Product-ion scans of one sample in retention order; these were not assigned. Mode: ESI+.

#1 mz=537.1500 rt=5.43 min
Ion m/z, rel_int
223.0570, 21
224.0598, 18
224.9918, 10
225.0502, 13
225.0744, 13
282.2769, 11
285.0010, 19
285.0186, 18
286.0166, 13
297.0873, 22
299.0688, 11
300.0603, 22
301.0437, 10
328.2424, 12
337.1130, 15
355.0757, 60
356.0705, 35
357.0736, 14
371.1030, 100
372.0942, 16
373.1082, 22
431.0834, 11

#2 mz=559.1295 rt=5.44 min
Ion m/z, rel_int
80.9346, 3
225.0604, 5
243.0602, 6
268.9992, 3
270.1522, 5
287.0060, 3
349.7402, 4
357.0768, 3
368.7931, 3
371.0995, 5
372.1100, 5
373.1024, 5
373.8115, 3
374.1051, 3
375.0894, 3
379.0031, 3
412.9807, 3
445.3190, 4
494.1396, 3
544.4710, 3
557.3170, 3
559.1279, 100

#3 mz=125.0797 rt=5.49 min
Ion m/z, rel_int
83.0564, 36
115.9650, 100

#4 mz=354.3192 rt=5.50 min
Ion m/z, rel_int
76.9975, 7
95.0365, 10
99.0591, 8
103.0566, 11
113.0779, 7
117.0714, 14
121.0698, 8
131.0664, 8
131.0873, 19
147.0890, 12
149.0997, 7
167.1807, 12
197.0793, 9
235.2382, 7
261.2300, 11
313.2929, 28
331.3037, 100
332.3062, 35
334.1109, 7
346.1881, 7
349.3145, 13
354.3194, 67

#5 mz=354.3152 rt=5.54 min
Ion m/z, rel_int
77.0033, 6
95.0122, 8
99.1144, 10
117.0635, 9
121.0745, 7
139.1479, 8
141.1002, 7
149.0960, 8
155.1211, 7
161.0860, 9
230.1405, 7
251.2747, 6
268.0865, 7
295.2890, 13
297.3036, 10
313.2987, 29
314.2918, 8
331.2381, 9
331.3024, 100
332.3040, 45
349.3248, 11
354.3197, 54

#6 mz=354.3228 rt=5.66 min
Ion m/z, rel_int
77.0045, 14
95.0139, 5
122.0674, 5
126.0707, 6
135.0817, 5
147.0832, 13
173.0925, 5
173.1325, 7
215.0606, 5
230.1357, 6
249.2715, 5
295.2841, 5
313.2959, 37
314.2904, 11
315.2868, 5
329.2595, 5
331.3042, 100
332.2758, 5
332.3026, 12
350.3228, 6
352.2088, 6
354.3204, 38

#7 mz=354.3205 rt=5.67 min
Ion m/z, rel_int
75.0223, 7
77.0023, 15
121.0736, 8
131.0918, 23
135.0925, 12
139.1459, 16
145.1020, 8
154.1649, 9
156.1335, 10
165.0538, 8
180.1033, 11
207.1753, 7
221.1463, 10
313.2995, 14
314.2980, 9
316.1088, 8
331.3025, 100
332.3064, 36
333.3073, 12
349.3251, 29
350.3236, 16
354.3179, 58

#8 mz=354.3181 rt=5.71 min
Ion m/z, rel_int
75.0243, 8
77.0059, 8
95.0121, 19
100.0631, 13
121.0679, 8
125.0583, 8
131.0850, 14
135.0913, 10
147.0806, 24
191.1469, 15
295.2850, 12
297.2825, 13
309.3115, 10
313.2674, 21
313.2946, 21
331.2204, 9
331.3055, 100
332.3060, 26
333.3162, 8
349.3102, 17
350.3123, 12
354.3202, 37

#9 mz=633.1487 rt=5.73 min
Ion m/z, rel_int
223.0618, 3
224.0598, 2
225.0584, 1
286.0089, 2
287.0076, 2
299.0660, 2
300.0643, 1
301.0611, 2
302.0629, 1
355.0736, 7
356.0760, 3
357.0642, 5
358.0627, 3
359.0272, 2
371.1063, 4
372.1017, 7
373.1017, 7
374.0997, 3
423.0089, 1
446.1253, 2
447.1191, 2
633.1489, 100

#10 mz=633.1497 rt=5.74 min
Ion m/z, rel_int
209.0778, 2
223.0615, 8
224.0713, 5
225.0512, 2
283.0487, 3
297.0977, 3
301.0614, 3
355.0826, 4
356.0647, 2
357.0669, 8
371.0980, 6
372.1041, 4
373.0664, 2
373.0980, 9
374.0992, 5
431.0773, 2
445.1297, 2
446.1243, 3
447.1186, 4
450.1479, 2
515.3560, 2
633.1511, 100

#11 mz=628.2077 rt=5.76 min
Ion m/z, rel_int
150.0385, 9
207.0313, 10
209.0081, 15
223.0642, 22
225.0570, 10
281.0480, 15
285.0113, 13
297.0795, 29
299.0763, 17
355.0652, 42
356.0661, 24
357.0695, 10
371.1049, 100
372.1029, 31
373.0970, 22
429.0930, 15
430.0847, 12
445.1150, 20
446.1181, 13
457.1146, 10
567.1736, 10
625.0196, 13

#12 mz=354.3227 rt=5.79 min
Ion m/z, rel_int
77.0018, 9
83.0703, 5
95.0109, 8
117.0650, 10
118.0767, 6
131.0858, 6
145.1039, 10
147.0811, 9
221.0811, 6
239.2175, 5
258.2355, 5
261.2275, 6
279.2210, 5
295.2882, 6
309.2294, 5
313.2925, 26
329.2877, 5
331.3031, 100
332.3074, 19
349.3113, 6
351.3160, 5
354.3208, 46

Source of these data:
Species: Homo sapiens
Mass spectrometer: maXis
This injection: run type: standard
Dataset: DrugMetabolism
Keywords: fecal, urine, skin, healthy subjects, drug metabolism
